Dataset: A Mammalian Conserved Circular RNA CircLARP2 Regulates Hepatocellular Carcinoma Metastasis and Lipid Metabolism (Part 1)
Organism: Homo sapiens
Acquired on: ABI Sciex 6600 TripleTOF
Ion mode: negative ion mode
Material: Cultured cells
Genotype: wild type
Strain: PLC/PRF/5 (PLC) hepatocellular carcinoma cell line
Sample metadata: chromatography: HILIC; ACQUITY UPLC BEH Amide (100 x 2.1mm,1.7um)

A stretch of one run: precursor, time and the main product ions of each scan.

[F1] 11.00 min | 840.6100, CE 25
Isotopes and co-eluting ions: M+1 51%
78.9582 [4]
152.9956 [4]
281.2503 [4]
303.2354 [5]
305.2498 [61]
331.2657 [100]
466.3352 [10]
492.3506 [5]
753.5480 [5]
780.5938 [57]

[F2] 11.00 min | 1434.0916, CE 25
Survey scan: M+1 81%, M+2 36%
253.2180 [46]
255.2340 [32]
281.2497 [100]
283.2648 [13]
452.2809 [5]
716.5266 [56]

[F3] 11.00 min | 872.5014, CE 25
106.1164 [6]
112.9851 [16]
279.9935 [7]
281.2497 [47]
298.0037 [18]
355.2665 [10]
379.8616 [6]
411.2062 [25]
562.2473 [49]
872.4997 [100]

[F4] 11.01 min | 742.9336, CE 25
281.2497 [100]
282.2531 [13]

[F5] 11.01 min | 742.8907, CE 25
281.2496 [100]
282.2529 [10]

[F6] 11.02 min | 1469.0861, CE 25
87.0080 [26]
281.2497 [77]
282.2529 [22]
290.0905 [24]
291.0922 [17]
301.9012 [21]
305.2495 [100]
306.2552 [23]
331.2666 [28]
725.5323 [19]

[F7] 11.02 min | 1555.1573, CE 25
281.2498 [100]
282.2529 [25]
303.2340 [5]
478.2968 [5]
742.5413 [21]
743.5403 [21]

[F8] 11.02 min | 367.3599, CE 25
79.6093 [2]
105.4245 [2]
110.7400 [2]
113.9283 [2]
293.1839 [2]
367.3598 [100]

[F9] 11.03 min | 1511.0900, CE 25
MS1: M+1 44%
281.2497 [93]
282.2532 [27]
283.2654 [44]
284.2691 [12]
303.2341 [100]
304.2378 [33]
742.5428 [16]
743.5461 [16]
766.5414 [29]
767.5463 [31]

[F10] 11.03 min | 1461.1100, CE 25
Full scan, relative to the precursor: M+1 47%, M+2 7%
253.2182 [9]
255.2340 [4]
281.2496 [100]
282.2529 [30]
716.5272 [6]
717.5314 [5]
742.5429 [16]
743.5467 [18]

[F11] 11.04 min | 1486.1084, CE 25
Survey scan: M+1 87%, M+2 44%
281.2497 [100]
742.5430 [32]

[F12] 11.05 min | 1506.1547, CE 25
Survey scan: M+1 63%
255.2337 [100]
281.2498 [82]
329.2501 [5]
446.3077 [4]
464.3196 [12]
702.5482 [55]
728.5620 [57]
728.6980 [4]
762.5618 [6]
